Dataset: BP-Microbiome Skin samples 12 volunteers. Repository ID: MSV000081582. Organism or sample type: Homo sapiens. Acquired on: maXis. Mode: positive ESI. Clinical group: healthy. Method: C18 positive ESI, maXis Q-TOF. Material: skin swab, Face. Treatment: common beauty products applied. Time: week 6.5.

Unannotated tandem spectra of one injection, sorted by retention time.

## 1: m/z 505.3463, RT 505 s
strong (>30%): 100.073 144.073 151.112 232.118 232.973 268.229 270.088 301.261 302.822 313.268 390.332 435.319 480.787 505.347

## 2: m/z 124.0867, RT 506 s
strong (>30%): 90.526 90.576 124.090

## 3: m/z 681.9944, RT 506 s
strong (>30%): 89.060 133.086 133.129 215.127 217.107 295.704 380.792 616.606 663.500 675.451 681.997
medium (5-30%): 134.085 301.233 551.336

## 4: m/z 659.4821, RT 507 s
strong (>30%): 89.062 133.087 650.971 659.482
medium (5-30%): 81.008 144.075 146.097 177.117 221.136 352.813 353.314 426.279 427.799 651.472

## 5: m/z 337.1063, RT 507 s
strong (>30%): 289.891 337.103
medium (5-30%): 151.093 184.888 190.894 241.862 291.246 314.015

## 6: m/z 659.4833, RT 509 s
strong (>30%): 108.083 135.102 140.069 144.083 155.120 167.119 189.168 347.194 391.295 399.295 419.363 437.300 652.011 656.969

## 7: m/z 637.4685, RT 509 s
strong (>30%): 117.091 131.068 155.097 221.132 314.233 336.258 377.799 378.809 383.333 457.312 471.422 628.959 635.499 637.473

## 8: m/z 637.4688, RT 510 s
strong (>30%): 111.083 147.105 151.098 157.121 163.080 167.106 169.199 177.113 184.885 254.146 352.141 622.643 629.952 637.470

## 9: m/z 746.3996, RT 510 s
strong (>30%): 105.056 115.115 133.088 175.114 207.105 227.139 251.132 309.277 325.242 340.180 382.232 386.797 471.284 746.406

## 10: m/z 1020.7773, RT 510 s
strong (>30%): 115.111 173.157 1020.779
medium (5-30%): 101.097 115.072 117.095 175.130 195.139 309.183 469.219 561.361 930.152 1018.377 1018.638

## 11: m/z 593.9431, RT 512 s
strong (>30%): 89.060 133.086 133.113 155.102 295.683 333.781 430.272 443.287 460.283 584.928 585.428 586.428 587.398 587.921

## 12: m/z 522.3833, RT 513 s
strong (>30%): 81.031 115.110 117.092 173.155 174.141 175.130 186.128 214.156 231.197 233.173 243.175 249.214 309.225 513.364

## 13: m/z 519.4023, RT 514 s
strong (>30%): 115.113 173.152 175.136 204.976 231.198 232.178 301.212 330.735 482.361 511.399 513.371
medium (5-30%): 233.176 254.884 269.721

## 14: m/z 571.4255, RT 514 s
strong (>30%): 117.092 155.097 167.177 184.884 239.151 327.201 347.156 436.771 439.752 443.209 562.948 563.410 565.391 571.417

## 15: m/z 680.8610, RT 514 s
strong (>30%): 88.049 105.029 125.082 133.086 173.078 199.135 207.105 241.216 291.228 295.201 408.828 445.015 617.829 679.333

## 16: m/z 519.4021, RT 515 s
strong (>30%): 115.112 117.090 154.096 171.110 173.156 174.155 175.138 214.155 231.201 267.269 301.720 417.061 456.364 481.397

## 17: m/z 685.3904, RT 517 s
strong (>30%): 449.341 685.390
medium (5-30%): 105.068 152.084 163.075 179.069 228.132 247.234 265.161 352.798 369.239 387.223 404.295 667.520

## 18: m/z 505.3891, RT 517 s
strong (>30%): 89.059 102.064 149.057 201.109 210.114 221.145 259.161 270.251 297.080 355.791 370.788 496.868 497.373 501.025

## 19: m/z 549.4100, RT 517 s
strong (>30%): 115.959 125.133 155.107 173.152 175.135 214.150 264.201 283.174 297.820 363.330 384.731 407.764 541.332 547.415

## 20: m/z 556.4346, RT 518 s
strong (>30%): 301.195 308.219 334.272 554.429 556.436
medium (5-30%): 95.090 99.077 130.088 131.086 142.082 251.043 260.238 364.202 378.781

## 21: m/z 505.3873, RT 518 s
strong (>30%): 127.145 143.072 187.098 245.854 283.257 283.887 308.819 329.688 362.217 469.809 496.873 497.382 499.334 499.358

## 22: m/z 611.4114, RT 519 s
strong (>30%): 117.083 150.063 187.100 239.229 295.690 311.255 340.301 344.767 442.699 469.275 493.692 560.508 576.438 596.524

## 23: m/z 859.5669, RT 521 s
strong (>30%): 469.293
medium (5-30%): 117.096 133.088 256.232 409.323 413.268 414.278 422.074 429.230 465.347 470.293 470.382 471.295 471.307

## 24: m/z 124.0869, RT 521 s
strong (>30%): 124.087
medium (5-30%): 97.073

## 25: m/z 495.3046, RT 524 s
strong (>30%): 495.305
medium (5-30%): 97.069 121.951 132.103 133.090 134.092 137.134 148.935 185.142 252.876 320.854 324.883 341.152 406.753

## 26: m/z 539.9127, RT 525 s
strong (>30%): 115.079 115.113 155.085 173.156 175.137 232.190 243.174 288.839 327.220 328.257 414.277 419.778 465.355 534.522

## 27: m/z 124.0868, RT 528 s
strong (>30%): 124.087
medium (5-30%): 82.943

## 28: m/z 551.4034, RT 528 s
strong (>30%): 101.094 115.111 117.091 141.165 169.191 173.154 214.156 241.198 270.716 273.197 347.241 348.283 386.265 499.731

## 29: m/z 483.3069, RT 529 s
strong (>30%): 483.309
medium (5-30%): 99.115 141.162 149.020 165.125 180.896 190.899 235.852 261.146 336.695 355.825 358.203 449.451 481.262

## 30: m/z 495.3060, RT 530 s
strong (>30%): 495.307
medium (5-30%): 120.082 162.907 181.147 184.889 239.152 307.273 358.847 369.258 382.345 397.354 406.749 449.390 493.383
